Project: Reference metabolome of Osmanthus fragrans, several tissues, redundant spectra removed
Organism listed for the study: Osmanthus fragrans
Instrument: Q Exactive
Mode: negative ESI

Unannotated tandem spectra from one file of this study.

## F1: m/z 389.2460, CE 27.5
59.0136	100.0;
61.9881	57.4;
110.8615	21.4;
159.8583	27.9;
343.0242	25.9

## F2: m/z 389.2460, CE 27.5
59.0137	100.0;
61.9879	22.9;
75.9023	14.0;
82.0631	12.3

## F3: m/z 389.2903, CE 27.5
59.0137	100.0

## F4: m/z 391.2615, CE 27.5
59.0137	100.0;
61.9883	3.4;
78.9591	5.8;
127.0397	4.2;
152.9955	16.0;
255.2326	96.8;
256.2362	9.3

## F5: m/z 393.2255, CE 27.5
59.0137	20.5;
61.9882	4.7;
171.1026	25.4;
263.2013	3.5;
275.2010	7.4;
293.2121	17.4;
311.2224	100.0;
312.2258	10.6;
315.1933	6.1;
333.1917	7.4;
393.2258	16.1

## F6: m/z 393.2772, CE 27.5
61.9882	100.0;
136.9913	38.1;
316.3238	37.5;
349.8325	39.6

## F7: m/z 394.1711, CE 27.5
59.0137	14.3;
61.9882	100.0

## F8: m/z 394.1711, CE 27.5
59.0137	3.2;
61.9882	100.0

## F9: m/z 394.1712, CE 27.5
59.0137	4.9;
61.9882	100.0

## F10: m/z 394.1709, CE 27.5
61.9882	100.0

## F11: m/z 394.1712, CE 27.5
59.0137	13.0;
61.9882	100.0

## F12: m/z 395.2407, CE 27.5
59.0131	17.1;
61.9875	3.3;
171.1025	5.7;
295.2274	7.4;
313.2380	100.0;
314.2415	10.2;
335.2184	3.6;
395.2398	15.6

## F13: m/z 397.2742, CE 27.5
277.2168	100.0;
278.2196	8.7

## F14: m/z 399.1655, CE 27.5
93.0344	4.2;
111.0452	4.7;
154.9986	12.0;
155.0350	5.1;
163.1126	4.2;
173.0453	11.6;
181.1233	15.8;
225.1130	100.0;
226.1161	7.9;
399.1656	31.9

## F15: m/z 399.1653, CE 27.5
67.0188	4.0;
71.0137	3.1;
93.0344	24.9;
111.0450	4.7;
137.0241	4.4;
155.0347	5.0;
173.0451	100.0;
174.0487	4.6;
225.1128	14.9;
399.1652	13.2

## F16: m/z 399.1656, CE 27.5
67.0188	3.9;
93.0345	26.0;
111.0451	3.8;
137.0242	4.0;
155.0348	4.6;
173.0453	100.0;
174.0488	5.1;
181.1233	3.1;
191.0558	8.4;
225.1129	23.7;
399.1658	15.4

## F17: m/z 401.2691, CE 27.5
121.0294	100.0;
122.0326	3.8

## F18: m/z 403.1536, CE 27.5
61.9882	100.0;
148.0437	8.3;
340.1583	14.0

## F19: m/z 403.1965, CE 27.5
71.0137	4.5;
93.0345	22.5;
111.0450	4.2;
137.0243	3.9;
155.0349	4.5;
173.0452	100.0;
174.0488	4.0;
229.1440	7.4;
403.2008	7.9

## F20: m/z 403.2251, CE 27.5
59.0137	100.0;
61.9882	63.4;
141.0054	21.9;
163.8129	18.7;
284.1147	44.4

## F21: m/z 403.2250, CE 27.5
59.0138	100.0;
61.9881	72.0;
120.0090	22.4;
283.1903	56.4

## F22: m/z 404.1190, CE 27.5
59.0137	14.4;
61.9882	100.0;
175.0245	3.9

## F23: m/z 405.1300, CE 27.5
61.9882	100.0

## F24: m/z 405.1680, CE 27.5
57.0400	27.7;
59.0136	100.0;
71.0696	68.2;
340.6936	29.9;
405.1656	71.8

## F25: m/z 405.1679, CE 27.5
59.0137	100.0;
71.0138	48.0;
82.0595	42.3;
83.0496	34.1;
87.0090	38.4;
137.0597	37.2;
150.8066	36.8;
154.9751	46.4;
212.1472	35.6;
214.8721	36.0;
405.1665	72.8

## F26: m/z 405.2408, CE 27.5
267.1965	3.2;
285.2067	100.0;
286.2107	8.2

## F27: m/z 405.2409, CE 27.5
152.9956	3.3;
285.2068	100.0;
286.2103	8.7

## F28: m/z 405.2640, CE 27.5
78.9589	3.7;
152.9956	7.9;
285.2067	100.0;
286.2104	9.2;
405.2629	3.9

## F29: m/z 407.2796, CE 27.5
287.2222	100.0;
288.2258	7.9;
407.2793	6.9

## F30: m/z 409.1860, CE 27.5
67.0188	4.9;
71.0138	3.1;
93.0345	27.8;
111.0451	4.9;
137.0242	5.1;
155.0348	5.4;
173.0452	100.0;
174.0486	3.9;
235.1335	14.8;
409.1846	4.6

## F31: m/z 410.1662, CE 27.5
59.0136	3.1;
61.9883	100.0

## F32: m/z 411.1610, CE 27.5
59.0137	100.0;
61.9882	41.9;
78.9591	15.8;
291.0898	15.1;
292.2320	14.5

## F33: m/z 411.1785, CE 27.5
183.1389	8.6;
195.1391	6.7;
213.1493	100.0;
214.1528	5.8;
411.1765	12.1

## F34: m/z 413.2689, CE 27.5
277.2168	100.0;
278.2203	9.3

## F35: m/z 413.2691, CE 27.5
59.0137	3.3;
152.9956	5.7;
263.2010	12.0;
275.2011	25.8;
277.2167	25.0;
293.2118	100.0;
294.2152	9.9

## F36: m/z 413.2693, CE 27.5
59.0136	3.4;
152.9958	3.8;
195.1389	9.2;
223.1333	5.5;
275.2012	8.0;
277.2169	16.9;
293.2119	100.0;
294.2152	9.2

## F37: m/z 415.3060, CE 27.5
59.0137	100.0

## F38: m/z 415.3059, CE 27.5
59.0137	100.0

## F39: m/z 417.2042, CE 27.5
59.0138	10.0;
78.9589	9.2;
110.9851	4.8;
152.9954	7.8;
185.0216	5.9;
249.1856	100.0;
250.1898	8.5;
417.2053	10.8

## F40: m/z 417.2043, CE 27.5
59.0137	100.0;
61.9881	32.7;
96.9604	18.6;
254.2643	9.6;
343.3866	12.0;
396.7498	9.8

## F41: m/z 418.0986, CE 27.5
61.9883	100.0

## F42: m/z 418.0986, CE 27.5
61.9882	100.0

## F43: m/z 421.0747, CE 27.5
85.0293	9.7;
93.0343	3.6;
191.0558	100.0;
192.0593	4.8;
421.0748	10.0

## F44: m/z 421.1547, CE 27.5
59.0137	56.3;
61.9882	24.8;
96.9599	37.9;
275.1309	25.9;
421.1551	100.0

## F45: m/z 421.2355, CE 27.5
163.1127	100.0;
164.1159	4.8;
339.2323	69.2;
340.2356	7.0

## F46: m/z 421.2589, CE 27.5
59.0139	4.1;
96.9600	5.6;
221.1907	42.9;
239.2012	8.4;
265.1805	29.0;
283.1911	41.2;
284.1945	4.3;
285.2069	15.0;
301.2015	100.0;
302.2046	10.0;
421.2592	95.5

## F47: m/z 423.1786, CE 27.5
59.0138	9.0;
71.0139	7.2;
89.0240	4.8;
112.0548	3.7;
116.8905	3.4;
135.0450	3.9;
149.0237	6.6;
150.8845	4.5;
161.0241	3.8;
164.0480	4.3;
179.0342	5.1;
387.2023	10.0;
423.1787	100.0

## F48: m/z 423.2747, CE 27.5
287.2223	100.0;
288.2256	8.2;
423.2751	14.6

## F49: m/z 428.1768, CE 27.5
59.0138	3.8;
61.9883	100.0

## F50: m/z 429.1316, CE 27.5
59.0137	29.1;
61.9883	5.7;
71.0138	3.9;
89.0243	4.3;
96.9600	100.0;
101.0241	3.1

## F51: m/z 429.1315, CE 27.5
59.0137	100.0

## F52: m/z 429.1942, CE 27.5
99.9257	5.4;
100.9335	3.6;
115.9206	100.0;
116.9207	4.4;
116.9285	6.6;
172.9542	5.5;
429.1955	4.7

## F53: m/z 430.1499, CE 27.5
59.0137	100.0;
118.0299	4.2;
137.0605	4.5;
174.0558	50.6;
176.0351	5.8;
202.0506	3.5;
204.0663	3.7;
206.0819	37.8;
234.0767	13.3;
266.1027	13.0;
430.1501	4.0

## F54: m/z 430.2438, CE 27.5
59.0137	16.6;
61.9882	100.0;
96.9601	4.2;
310.2102	5.2

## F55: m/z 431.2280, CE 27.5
59.0137	100.0

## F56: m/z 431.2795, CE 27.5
59.0137	10.3;
78.9590	4.1;
152.9957	7.3;
171.1025	25.3;
263.2011	7.4;
275.2010	7.9;
293.2119	19.1;
311.2223	100.0;
312.2260	9.7

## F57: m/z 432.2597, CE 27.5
59.0137	5.2;
61.9882	100.0;
78.9590	7.0;
145.0293	10.5;
146.0329	5.6;
152.9957	9.2

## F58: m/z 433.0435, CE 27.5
96.9600	100.0;
135.0452	3.4;
179.0347	3.4

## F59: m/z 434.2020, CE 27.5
59.0137	23.8;
61.9882	100.0

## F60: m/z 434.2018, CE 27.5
59.0137	5.0;
61.9882	100.0

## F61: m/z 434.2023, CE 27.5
59.0137	41.6;
61.9882	100.0;
375.2013	6.8

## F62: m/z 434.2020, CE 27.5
59.0137	23.8;
61.9882	100.0

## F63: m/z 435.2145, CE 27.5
59.0137	100.0;
61.9882	34.9;
96.9599	38.5;
121.0291	46.0;
135.0449	23.7;
137.0607	44.1;
182.9448	19.4;
312.1136	21.1
